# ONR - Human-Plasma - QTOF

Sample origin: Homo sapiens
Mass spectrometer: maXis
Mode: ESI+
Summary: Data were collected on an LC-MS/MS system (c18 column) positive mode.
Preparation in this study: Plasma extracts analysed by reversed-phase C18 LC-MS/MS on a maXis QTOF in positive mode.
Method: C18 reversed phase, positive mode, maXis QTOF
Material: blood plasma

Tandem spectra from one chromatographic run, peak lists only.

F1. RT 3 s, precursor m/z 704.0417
644.0093:999 602.0229:171 645.0180:129 582.0078:43

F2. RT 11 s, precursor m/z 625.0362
622.0286:999 623.0316:180 540.0063:106 477.9893:40 558.0159:34

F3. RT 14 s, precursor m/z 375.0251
375.0237:999 285.0272:424 112.8981:224 317.0199:141 114.8958:102 220.0035:83 269.0514:69 271.0139:63 287.0564:53 196.8824:47 187.9706:42 243.0676:39 180.9060:37 286.0327:35 132.0061:32 287.0263:31 183.0486:30 215.9672:30

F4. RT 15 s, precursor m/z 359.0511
269.0538:999 359.0502:567 199.9951:359 301.0447:358 204.0292:290 132.0058:254 255.0377:203 257.0543:153 146.0212:122 315.0609:101 270.0573:100 243.0385:84 226.0126:72 126.9775:72 112.8985:71 287.0647:62 302.0480:61 271.0695:59

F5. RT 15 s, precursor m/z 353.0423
353.0428:999 295.0371:157 220.0025:116 219.0548:72 249.0277:65 165.9828:65 265.0540:62 263.0407:60 147.9801:47 161.9954:46 309.0419:45 291.0332:39 112.8991:34 233.0354:33 183.9930:32 277.0231:31 264.0464:29 221.0172:28

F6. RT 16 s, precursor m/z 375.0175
375.0177:999 285.0232:709 287.0543:311 269.0446:231 225.0526:218 243.0683:187 219.9990:183 305.0678:159 331.0420:153 207.0430:138 317.0116:117 287.0250:100 183.0468:92 199.0760:76 315.0660:73 142.0186:68 161.9900:64 181.0653:63

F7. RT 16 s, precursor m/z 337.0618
337.0619:999 279.0572:782 204.0241:655 132.0037:599 146.0193:449 203.0767:374 178.0093:255 175.0458:249 233.0515:218 261.0461:168 221.0512:131 138.0532:127 217.0558:117 160.0354:108 235.0663:77 247.0657:75 221.0855:68 280.0610:67

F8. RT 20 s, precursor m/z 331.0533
329.0957:999 271.0906:234 196.0584:113 182.0428:111 272.0934:35 138.0527:32 243.0659:31

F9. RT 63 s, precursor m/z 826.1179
622.0287:999 188.0711:320 623.0295:153 205.0963:119 189.0728:34

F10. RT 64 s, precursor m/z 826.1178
622.0283:999 188.0712:382 623.0330:152 205.0974:137 189.0741:54

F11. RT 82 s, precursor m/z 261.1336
261.1308:999 84.0442:199 142.0494:82 86.0969:55 198.1143:44

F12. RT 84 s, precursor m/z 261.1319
261.1310:999 86.0970:117 84.0439:81 84.9609:38 142.0536:37

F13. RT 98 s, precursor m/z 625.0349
622.0289:999 623.0312:184 540.0062:111 477.9897:41 558.0162:37

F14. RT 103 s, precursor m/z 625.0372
622.0285:999 623.0312:174 540.0056:106 477.9895:39 558.0164:36

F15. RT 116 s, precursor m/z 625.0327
622.0286:999 623.0313:173 540.0063:102 477.9895:37 558.0166:36

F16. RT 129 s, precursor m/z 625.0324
622.0290:999 623.0316:176 540.0057:121 477.9896:43 558.0168:36

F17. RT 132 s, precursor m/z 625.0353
622.0289:999 623.0315:176 540.0067:110 477.9904:44 558.0158:37

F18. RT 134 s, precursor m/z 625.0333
622.0285:999 623.0319:180 540.0062:120 477.9898:40 558.0180:39

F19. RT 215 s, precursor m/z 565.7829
110.0718:999 565.7826:445 175.1184:282 155.0934:215 356.1359:166 174.0542:117 271.1767:84 111.0719:72 288.2066:64 339.1256:64 86.0978:54 246.1112:54 158.0941:51 159.0769:49 165.0760:48 467.1648:48 329.1414:46 235.0816:45

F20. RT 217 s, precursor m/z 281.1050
180.0217:999 182.0172:273 222.0337:220 181.0240:134 154.0232:92 152.0264:84 176.0267:67 117.0573:65 224.0298:52 149.0217:47 178.0420:47 216.0384:43 143.0720:39 201.0481:39 178.9999:35 223.0432:32 183.0199:31 160.9914:31

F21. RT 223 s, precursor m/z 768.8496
645.3301:999 445.2511:781 758.4152:630 187.0710:557 574.2943:526 768.8508:360 646.3388:356 274.1034:275 175.1189:273 460.1686:257 159.0763:235 759.4213:223 313.1158:221 331.1259:212 141.0667:167 446.1525:159 446.2548:151 256.0939:142

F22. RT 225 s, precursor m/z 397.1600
397.1600:999 361.1845:104 339.1405:22 191.0647:22

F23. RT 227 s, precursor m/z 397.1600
397.1609:999 361.1895:65

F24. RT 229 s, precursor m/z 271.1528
271.1518:999 166.9390:135

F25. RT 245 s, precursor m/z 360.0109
175.1135:999

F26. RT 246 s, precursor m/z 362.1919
362.1873:999 218.1485:694 263.0713:671 80.9487:602 249.0460:602

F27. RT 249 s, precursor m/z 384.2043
384.2029:999 381.6927:110 220.9684:99 216.1045:92 184.9968:90

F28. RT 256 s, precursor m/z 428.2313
428.2303:999 425.7260:73 403.7104:57 89.0587:49 425.2155:42 166.0855:35 221.0842:31

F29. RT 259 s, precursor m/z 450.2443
450.2440:999 447.2314:72 447.7394:49 89.0614:36 277.0933:31 217.0795:31 144.0764:28 133.0842:28

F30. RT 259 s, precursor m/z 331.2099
331.2089:999 255.1146:107 329.1923:31 227.1164:26 217.0801:17 240.0900:17 256.1165:16 212.1030:13 241.0945:13 266.0816:12 229.0722:11

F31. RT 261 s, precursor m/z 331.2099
331.2088:999 255.1131:125 227.1183:53 329.1912:52 240.0876:22 301.1233:21 241.0977:18 228.1196:16 242.1045:15 284.1150:14 283.1079:13 256.1121:13 210.0944:13 247.0816:11 227.0822:10 212.0924:10 199.1238:10 273.1186:9

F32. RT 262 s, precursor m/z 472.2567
472.2571:999 469.2469:89 469.7603:50 142.9377:35

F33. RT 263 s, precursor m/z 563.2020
563.1984:999 527.2191:114 529.2184:39 389.2253:24

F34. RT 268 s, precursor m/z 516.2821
516.2830:999 513.2717:35 89.0591:21 513.7827:21 333.0662:17 86.0993:16

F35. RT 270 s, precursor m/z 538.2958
538.2964:999 535.2918:36

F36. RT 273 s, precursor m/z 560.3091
560.3085:999 387.2155:61 557.3057:55 557.8091:33 199.0239:29

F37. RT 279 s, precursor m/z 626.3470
623.0309:999 624.0325:285 541.0097:111 626.3478:55 622.0280:53 478.9895:48

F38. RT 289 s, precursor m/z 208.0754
135.0801:999 107.0494:725 119.0497:148 95.0510:144 174.0615:124 161.0950:102 162.0455:101 91.0535:95 112.9906:95 109.0238:92 131.0008:85 165.0584:77 136.0816:76 151.0061:70 96.9963:63 160.0496:61 153.0379:60 144.0327:56

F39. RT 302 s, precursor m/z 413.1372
142.9393:999 253.1932:159 254.1985:131 197.1313:120 213.1633:115 160.9500:90 271.2027:67 183.1148:54 173.1314:53 143.0869:48 159.1153:45 145.1006:44 157.0984:43 198.1356:38 171.1166:36 155.0841:32

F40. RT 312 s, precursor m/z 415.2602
174.1492:999 156.1383:242 282.1463:141 175.1518:117 98.0968:117 142.9378:69 181.1004:65 147.1188:55 415.2635:51 105.0688:49 295.1968:43 116.1098:41 157.1416:39

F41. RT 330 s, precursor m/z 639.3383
253.1949:999 447.2386:521 271.2064:429 448.2396:234 254.1992:224 272.2076:135 427.2861:77 145.1027:61 409.2745:61 463.3088:61 105.0722:55

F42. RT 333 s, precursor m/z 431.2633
431.2621:999 414.2946:47 288.2307:43 175.1140:39 231.1779:36 307.1581:35

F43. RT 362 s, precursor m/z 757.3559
757.3600:999 285.1137:38 70.0646:37

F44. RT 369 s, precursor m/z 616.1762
616.1763:999 557.1688:375 540.0060:165 558.1627:95 614.1836:78 477.9877:72 558.0144:57 413.9854:47 393.9719:42 415.9755:42 455.9831:40 475.9967:35 331.9557:31 351.9617:24 288.9281:23 543.1488:22 559.1588:21 290.9211:20

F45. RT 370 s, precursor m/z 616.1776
616.1762:999 557.1624:415 558.1699:142 540.0065:113 614.1823:88 477.9897:66 393.9745:61 555.1716:45 558.0196:42 413.9807:42 331.9517:38 559.1671:29 498.1518:28 543.1485:28 373.9615:26 475.9866:24 351.9556:23 329.9591:23

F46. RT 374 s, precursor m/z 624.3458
622.0286:999 255.2110:316 540.0056:120 273.2217:73 256.2139:65 477.9901:48 449.2540:48 558.0161:39

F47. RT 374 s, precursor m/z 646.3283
469.2931:999 470.2952:272 451.2819:154 646.3267:133 471.2987:67 511.3024:43 452.2852:38

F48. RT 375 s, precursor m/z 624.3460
622.0287:999 540.0060:129 255.2113:129 477.9889:53 558.0153:41 273.2212:32 393.9723:30

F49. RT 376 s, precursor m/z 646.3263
469.2920:999 470.2943:333 451.2813:130 644.0120:104 646.3275:47 452.2921:34 179.0652:33 471.2858:31

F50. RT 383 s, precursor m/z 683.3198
683.3198:999 681.4500:47

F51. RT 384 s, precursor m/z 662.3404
209.1177:999 135.0806:813 493.2591:579 325.1797:191 494.2619:175 210.1221:124 136.0835:88 495.2635:58 173.0934:44 191.1069:34 107.0492:32

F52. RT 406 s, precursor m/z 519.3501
519.3508:999 461.2057:187 167.9778:103 355.2126:35 473.1981:35 185.9899:34

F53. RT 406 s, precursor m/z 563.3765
563.3771:999 561.2322:172 372.1504:120 190.0851:98 473.1977:85 543.2218:69 394.1318:54 455.1913:49 340.1313:47 271.1036:38 469.1857:37 511.2064:36 373.1631:35 215.0793:34 437.1781:34

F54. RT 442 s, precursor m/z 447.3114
255.2107:999 273.2221:691 256.2129:285 147.1163:190 274.2258:155 447.3070:132 173.1311:119 161.1319:116 83.0486:68 155.1425:68 145.0999:55 129.0538:53 123.1184:53 283.2678:52 107.0858:49

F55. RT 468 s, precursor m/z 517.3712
517.3731:999 343.2233:180 360.0575:46

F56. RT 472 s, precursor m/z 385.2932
385.2913:999 324.3302:120 297.2815:116 95.0845:70 337.2102:55 317.1985:49 123.0810:49

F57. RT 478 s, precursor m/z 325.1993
325.2007:999 186.2221:973 137.1340:178 123.0438:154

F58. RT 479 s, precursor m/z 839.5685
839.5698:999 343.2262:30 836.5898:24

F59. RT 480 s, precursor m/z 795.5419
795.5432:999 793.5067:18

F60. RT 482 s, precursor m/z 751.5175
751.5186:999 425.2903:11
